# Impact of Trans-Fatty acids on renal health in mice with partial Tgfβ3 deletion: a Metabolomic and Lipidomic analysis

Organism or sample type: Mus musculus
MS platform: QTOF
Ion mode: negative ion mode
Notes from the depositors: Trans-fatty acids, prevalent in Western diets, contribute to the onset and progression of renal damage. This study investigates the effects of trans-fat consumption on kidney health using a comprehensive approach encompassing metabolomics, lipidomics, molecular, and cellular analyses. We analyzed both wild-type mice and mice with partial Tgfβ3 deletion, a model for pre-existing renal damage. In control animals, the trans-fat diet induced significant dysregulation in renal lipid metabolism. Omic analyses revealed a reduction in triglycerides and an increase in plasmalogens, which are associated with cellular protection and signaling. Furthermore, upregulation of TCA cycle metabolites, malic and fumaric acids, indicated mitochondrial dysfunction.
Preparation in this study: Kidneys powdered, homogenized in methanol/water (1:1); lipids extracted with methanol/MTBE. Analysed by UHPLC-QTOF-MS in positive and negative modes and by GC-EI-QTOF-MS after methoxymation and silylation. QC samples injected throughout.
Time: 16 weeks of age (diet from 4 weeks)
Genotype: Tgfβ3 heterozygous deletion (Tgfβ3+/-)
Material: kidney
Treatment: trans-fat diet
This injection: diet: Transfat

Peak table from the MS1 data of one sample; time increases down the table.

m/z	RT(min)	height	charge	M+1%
110.982	9.43	1.4e3	-	-
611.320	9.43	1.2e3	1	50
635.410	9.43	1.2e3	1	53
529.238	9.43	1.1e3	-	-
242.944	9.45	3.0e3	-	-
552.267	9.45	2.1e3	1	46
262.859	9.45	1.1e3	-	-
118.941	9.45	1.0e3	-	-
128.932	9.45	9.9e2	-	-
530.240	9.45	9.9e2	-	-
850.953	9.45	9.6e2	-	-
122.932	9.45	8.5e2	-	-
93.909	9.47	2.8e3	-	-
352.858	9.47	2.1e3	-	-
950.946	9.47	1.8e3	-	-
159.981	9.47	1.4e3	-	-
373.045	9.47	1.2e3	-	-
440.888	9.47	1.0e3	-	-
135.902	9.48	2.5e3	-	-
209.928	9.48	1.1e3	-	-
974.933	9.48	9.8e2	-	-
338.875	9.50	1.6e3	-	-
226.966	9.50	1.5e3	-	-
221.948	9.52	2.4e3	-	-
160.976	9.52	8.6e2	-	-
218.868	9.53	1.2e3	-	-
137.899	9.55	8.4e2	-	-
97.932	9.60	1.2e3	-	-
241.059	9.62	1.3e3	-	-
239.905	9.65	1.5e3	-	-
874.589	9.65	8.4e2	-	-
146.962	9.68	1.1e3	-	-
920.595	9.70	2.5e3	1	59
744.047	9.70	1.8e3	-	-
211.021	9.77	9.7e2	-	-
74.991	9.77	9.7e2	-	-
201.895	9.77	8.8e2	-	-
754.077	9.78	2.8e3	-	-
218.984	9.78	1.1e3	-	-
225.006	9.78	1.0e3	-	-
176.956	9.78	1.0e3	-	-
726.120	9.80	9.3e2	-	-
427.859	9.80	8.7e2	-	-
160.989	9.83	1.5e3	-	-
176.953	9.85	9.6e2	-	-
915.600	9.87	8.9e2	-	-
241.057	9.90	1.1e3	-	-
180.988	9.92	2.9e3	-	-
156.996	9.92	8.5e2	-	-
146.962	9.93	1.4e3	-	-
180.900	9.93	1.3e3	-	-
397.227	9.93	1.3e3	-	-
745.048	9.93	1.1e3	-	-
596.010	9.95	1.7e3	-	-
651.104	9.97	1.3e3	-	-
377.948	9.98	8.4e2	-	-
282.011	10.00	1.4e3	-	-
403.048	10.00	1.3e3	-	-
134.895	10.00	9.7e2	-	-
1066.652	10.02	9.0e2	-	-
357.027	10.03	1.5e3	-	-
401.975	10.03	9.2e2	-	-
780.517	10.08	9.5e2	-	-
844.486	10.12	1.6e3	1	54
448.975	10.12	1.5e3	-	-
329.958	10.13	1.4e3	-	-
725.122	10.13	1.3e3	-	-
858.595	10.13	1.2e3	-	-
972.587	10.15	1.8e3	-	-
549.338	10.15	1.1e3	-	-
568.262	10.15	8.7e2	-	-
558.233	10.17	1.2e3	1	43
255.942	10.20	9.6e2	-	-
369.012	10.20	8.4e2	-	-
746.045	10.22	1.2e3	-	-
564.344	10.22	1.1e3	-	-
973.591	10.22	9.6e2	-	-
295.992	10.23	1.4e3	-	-
1052.944	10.23	8.8e2	-	-
244.974	10.27	9.0e2	-	-
160.842	10.28	1.2e3	-	-
239.904	10.28	9.9e2	-	-
175.962	10.28	8.9e2	-	-
477.067	10.28	8.5e2	-	-
670.029	10.30	1.7e3	-	-
1086.677	10.30	1.3e3	1	48
120.939	10.30	8.8e2	-	-
503.067	10.32	1.4e3	-	-
800.137	10.32	1.2e3	-	-
292.982	10.32	1.1e3	-	-
340.984	10.32	1.1e3	-	-
394.891	10.32	1.0e3	-	-
206.988	10.33	2.8e3	-	-
225.006	10.33	9.3e2	-	-
121.030	10.37	8.9e2	-	-
521.992	10.38	2.3e3	-	-
170.871	10.38	9.0e2	-	-
330.031	10.40	1.1e3	-	-
402.975	10.40	1.0e3	-	-
146.959	10.42	1.2e3	-	-
256.935	10.43	1.4e3	-	-
180.917	10.43	1.3e3	-	-
281.967	10.43	9.7e2	-	-
193.030	10.45	9.0e2	-	-
672.027	10.48	1.2e3	-	-
255.010	10.50	3.2e3	-	-
330.953	10.52	2.0e3	-	-
237.020	10.52	1.0e3	-	-
236.951	10.52	8.8e2	-	-
374.955	10.53	2.6e3	-	-
327.956	10.53	9.0e2	-	-
460.002	10.55	1.6e3	-	-
819.067	10.55	1.5e3	-	-
185.884	10.55	9.0e2	-	-
1084.662	10.58	1.0e3	1	62
1038.657	10.60	9.6e2	1	83
383.353	10.62	1.3e3	-	-
255.943	10.62	1.1e3	-	-
821.064	10.62	1.1e3	-	-
283.008	10.63	1.0e3	-	-
1271.747	10.65	1.0e3	1	67
1225.742	10.67	1.6e3	1	74
252.997	10.68	2.8e3	-	-
801.137	10.68	9.9e2	-	-
773.142	10.70	9.4e2	-	-
244.972	10.72	9.5e2	-	-
146.961	10.73	1.4e3	-	-
356.030	10.78	2.6e3	-	-
378.919	10.82	1.7e3	-	-
876.605	10.85	2.0e3	1	62
339.988	10.85	1.9e3	-	-
196.920	10.85	1.1e3	-	-
430.048	10.87	9.3e2	-	-
129.976	10.88	2.2e3	-	-
194.923	10.88	1.3e3	-	-
281.966	10.88	8.5e2	-	-
742.547	10.90	2.2e3	1	68
794.509	10.90	1.9e3	1	54
352.859	10.90	1.5e3	-	-
225.006	10.97	1.1e3	-	-
296.992	10.97	8.5e2	-	-
144.897	10.98	1.1e3	-	-
311.961	10.98	8.9e2	-	-
719.534	11.00	3.1e3	-	-
376.951	11.00	1.2e3	-	-
239.905	11.02	1.1e3	-	-
720.538	11.05	1.4e3	-	-
262.859	11.05	8.9e2	-	-
429.048	11.07	2.2e3	-	-
577.086	11.08	1.2e3	-	-
1022.662	11.12	2.1e3	1	62
799.140	11.12	1.7e3	-	-
160.975	11.12	9.5e2	-	-
236.952	11.13	9.1e2	-	-
1136.657	11.15	1.5e3	1	50
146.964	11.15	1.2e3	-	-
188.948	11.15	9.9e2	-	-
1049.935	11.20	8.4e2	-	-
329.958	11.23	1.4e3	-	-
365.921	11.23	9.6e2	-	-
176.953	11.23	9.0e2	-	-
146.961	11.25	1.4e3	-	-
288.936	11.30	1.5e3	-	-
413.003	11.33	1.2e3	1	44
258.917	11.33	8.9e2	-	-
180.987	11.35	3.1e3	-	-
627.499	11.37	1.0e3	-	-
1042.591	11.37	1.0e3	-	-
180.900	11.37	9.7e2	-	-
974.603	11.38	2.8e3	1	61
1051.943	11.38	1.1e3	-	-
782.529	11.38	1.0e3	-	-
896.587	11.38	9.0e2	-	-
846.500	11.40	2.2e3	1	56
180.917	11.40	1.3e3	-	-
959.526	11.40	1.2e3	1	64
860.609	11.42	2.1e3	1	52
301.932	11.42	1.4e3	-	-
866.506	11.43	1.4e3	-	-
244.973	11.45	9.1e2	-	-
248.080	11.45	8.6e2	-	-
865.502	11.48	2.3e3	-	-
760.557	11.50	1.3e3	-	-
299.026	11.50	1.3e3	-	-
890.472	11.50	1.0e3	-	-
814.541	11.53	2.8e3	1	33
685.529	11.53	2.4e3	1	50
120.939	11.53	1.0e3	-	-
881.524	11.55	1.7e3	-	-
797.517	11.55	9.4e2	-	-
554.480	11.57	1.0e3	-	-
94.919	11.60	9.9e2	-	-
841.501	11.62	2.1e3	1	53
818.505	11.65	2.1e3	-	-
110.979	11.65	1.3e3	-	-
820.064	11.67	1.8e3	-	-
891.477	11.67	8.9e2	-	-
793.502	11.72	2.7e3	1	54
110.983	11.72	1.1e3	-	-
221.975	11.72	9.5e2	-	-
